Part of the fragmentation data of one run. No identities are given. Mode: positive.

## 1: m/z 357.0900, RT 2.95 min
m/z 100.114   0.135; 110.072   0.541; 110.080   0.173; 112.111   0.200; 114.093   0.203; 156.072   0.089; 156.082   0.189; 160.040   1.000; 202.053   0.301; 203.061   0.149.

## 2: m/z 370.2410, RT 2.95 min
m/z 96.048   0.108; 100.111   0.105; 112.113   0.657; 114.056   0.217; 114.098   0.100; 142.053   0.220; 160.062   1.000; 184.133   0.886; 227.174   0.533; 228.183   0.191.

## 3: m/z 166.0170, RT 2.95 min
m/z 80.052   0.181; 84.959   1.000; 84.964   0.514; 103.060   0.142; 108.072   0.109; 121.030   0.075; 124.036   0.127; 124.043   0.253; 149.074   0.084; 152.064   0.383.

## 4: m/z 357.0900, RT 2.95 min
m/z 100.111   0.105; 110.071   0.928; 111.075   0.139; 112.110   0.173; 114.091   0.116; 154.063   0.101; 156.077   0.245; 160.040   1.000; 202.045   0.156; 202.056   0.137.

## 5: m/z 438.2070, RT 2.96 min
m/z 112.109   0.221; 118.095   0.118; 160.079   0.105; 200.045   0.109; 212.098   0.105; 227.119   0.097; 272.114   0.101; 303.146   1.000; 304.149   0.116; 395.249   0.101.

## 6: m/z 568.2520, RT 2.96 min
m/z 128.074   0.093; 168.143   0.099; 179.047   0.113; 248.104   0.097; 248.131   1.000; 249.137   0.214; 273.068   0.099; 303.139   0.117; 418.136   0.093; 544.186   0.111.

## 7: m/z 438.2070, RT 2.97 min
m/z 118.088   0.567; 127.098   0.148; 151.060   0.131; 237.133   0.123; 302.110   0.084; 303.130   0.155; 303.146   1.000; 304.140   0.096; 304.152   0.115; 421.225   0.084.

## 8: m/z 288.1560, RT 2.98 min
m/z 102.055   0.149; 112.113   1.000; 112.121   0.281; 160.062   0.145; 160.100   0.131; 167.090   0.215; 168.098   0.106; 169.170   0.103; 184.132   0.146; 229.085   0.175.

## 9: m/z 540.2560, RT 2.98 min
m/z 138.056   0.074; 168.065   0.062; 173.057   0.080; 194.025   0.067; 220.130   0.554; 220.139   1.000; 221.136   0.158; 221.157   0.065; 264.122   0.083; 522.230   0.067.

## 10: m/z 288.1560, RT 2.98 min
m/z 102.053   0.220; 112.113   1.000; 114.057   0.134; 160.058   0.169; 160.068   0.196; 167.088   0.315; 169.168   0.132; 184.135   0.143; 211.074   0.111; 229.082   0.118.

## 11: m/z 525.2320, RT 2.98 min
m/z 138.063   0.191; 143.132   0.156; 220.134   1.000; 227.077   0.144; 264.127   0.130; 266.115   0.202; 297.104   0.139; 311.143   0.156; 444.177   0.185; 507.275   0.162.

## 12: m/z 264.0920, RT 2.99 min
m/z 129.070   0.216; 152.063   0.123; 165.071   0.140; 166.078   0.086; 167.087   1.000; 168.090   0.099; 182.083   0.040; 211.076   0.134; 211.092   0.043; 229.085   0.035.

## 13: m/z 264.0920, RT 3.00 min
m/z 129.071   0.210; 152.061   0.113; 155.086   0.041; 165.070   0.181; 166.076   0.094; 167.085   1.000; 168.089   0.052; 182.082   0.046; 193.066   0.061; 211.076   0.202.

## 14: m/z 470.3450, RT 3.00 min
m/z 174.147   0.820; 194.098   0.505; 244.201   0.764; 273.107   0.472; 308.192   0.494; 410.126   1.000; 440.149   0.472; 452.163   0.573; 454.145   0.595; 454.245   0.505.

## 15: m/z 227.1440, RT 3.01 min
m/z 55.054   0.067; 55.058   0.033; 83.085   0.061; 100.112   1.000; 101.116   0.035; 130.065   0.101; 182.094   0.052; 182.159   0.036; 184.102   0.049; 209.170   0.037.

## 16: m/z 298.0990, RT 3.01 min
m/z 102.053   0.667; 105.032   0.726; 112.074   0.295; 112.114   0.404; 124.040   0.450; 148.102   0.875; 158.094   0.380; 170.049   1.000; 200.068   0.337; 216.104   0.383.

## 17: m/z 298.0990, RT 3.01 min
m/z 102.055   0.595; 102.062   0.327; 105.033   0.403; 105.039   0.316; 112.076   0.336; 112.114   1.000; 149.029   0.228; 164.076   0.189; 171.072   0.238; 211.088   0.161.

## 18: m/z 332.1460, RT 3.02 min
m/z 135.085   0.164; 139.073   0.686; 180.105   0.268; 181.087   0.164; 193.082   0.141; 222.108   0.160; 239.144   0.164; 250.101   1.000; 275.109   0.643; 332.147   0.219.

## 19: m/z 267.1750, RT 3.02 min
m/z 95.059   0.194; 96.067   0.226; 100.115   0.180; 109.066   0.322; 112.112   1.000; 112.122   0.157; 149.024   0.426; 150.057   0.153; 167.080   0.578; 185.092   0.665.

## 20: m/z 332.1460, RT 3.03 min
m/z 112.111   0.152; 139.074   0.707; 163.076   0.241; 181.085   0.170; 206.812   0.155; 231.091   0.152; 250.102   1.000; 250.120   0.196; 275.112   0.654; 322.801   0.121.

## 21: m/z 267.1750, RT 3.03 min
m/z 83.089   0.151; 112.112   1.000; 123.053   0.165; 149.022   0.274; 149.033   0.153; 167.077   0.211; 167.084   0.395; 167.092   0.256; 168.074   0.159; 185.111   0.151.

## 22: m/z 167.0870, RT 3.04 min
m/z 67.032   0.143; 84.960   1.000; 84.965   0.791; 85.037   0.127; 85.076   0.250; 85.966   0.107; 139.055   0.109; 141.073   0.107; 152.066   0.280; 167.088   0.092.

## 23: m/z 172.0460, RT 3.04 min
m/z 68.959   0.335; 71.931   0.407; 94.025   0.478; 94.034   1.000; 104.052   0.402; 115.059   0.400; 127.055   0.825; 154.064   0.614; 156.086   0.307; 157.089   0.385.

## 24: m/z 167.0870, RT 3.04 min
m/z 55.055   0.056; 77.039   0.063; 78.049   0.036; 84.960   1.000; 84.968   0.165; 85.039   0.082; 91.055   0.045; 127.055   0.042; 139.052   0.035; 165.064   0.055.

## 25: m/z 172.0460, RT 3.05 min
m/z 89.941   0.434; 94.029   0.446; 104.048   0.348; 115.058   1.000; 118.065   0.354; 127.055   0.440; 144.074   0.388; 144.086   0.280; 145.094   0.646; 154.063   0.303.

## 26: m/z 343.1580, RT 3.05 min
m/z 112.108   0.274; 112.115   0.666; 114.089   0.175; 131.088   0.178; 152.160   0.175; 156.070   0.170; 162.126   0.147; 184.113   0.157; 216.123   1.000; 325.186   0.175.

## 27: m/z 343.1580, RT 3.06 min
m/z 112.113   0.619; 112.120   0.292; 162.126   0.248; 165.045   0.277; 201.127   0.208; 216.121   1.000; 216.138   0.779; 226.070   0.238; 243.137   0.271; 244.121   0.313.

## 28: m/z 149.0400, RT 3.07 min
m/z 51.026   0.091; 68.015   0.131; 80.049   0.156; 90.036   0.091; 91.053   0.081; 107.077   0.073; 108.044   1.000; 109.047   0.166; 134.094   0.085; 135.109   0.081.

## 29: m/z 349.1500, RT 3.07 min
m/z 96.049   0.372; 110.055   0.251; 129.055   0.204; 139.071   0.236; 244.110   0.215; 249.092   0.215; 276.147   0.314; 331.143   0.438; 332.184   0.210; 332.204   1.000.

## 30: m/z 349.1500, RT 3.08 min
m/z 251.112   1.000; 267.105   0.659; 268.074   0.221; 268.092   0.240; 268.118   0.299; 331.141   0.669; 331.165   0.246; 332.144   0.375; 332.167   0.307; 332.186   0.521.

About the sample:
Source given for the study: cover crops
Preparation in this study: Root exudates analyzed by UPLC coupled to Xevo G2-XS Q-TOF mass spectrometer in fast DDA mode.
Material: root exudate
Title: CoverCrop RootExudates LCMS/MS DDA
Tags: cover crops
MassIVE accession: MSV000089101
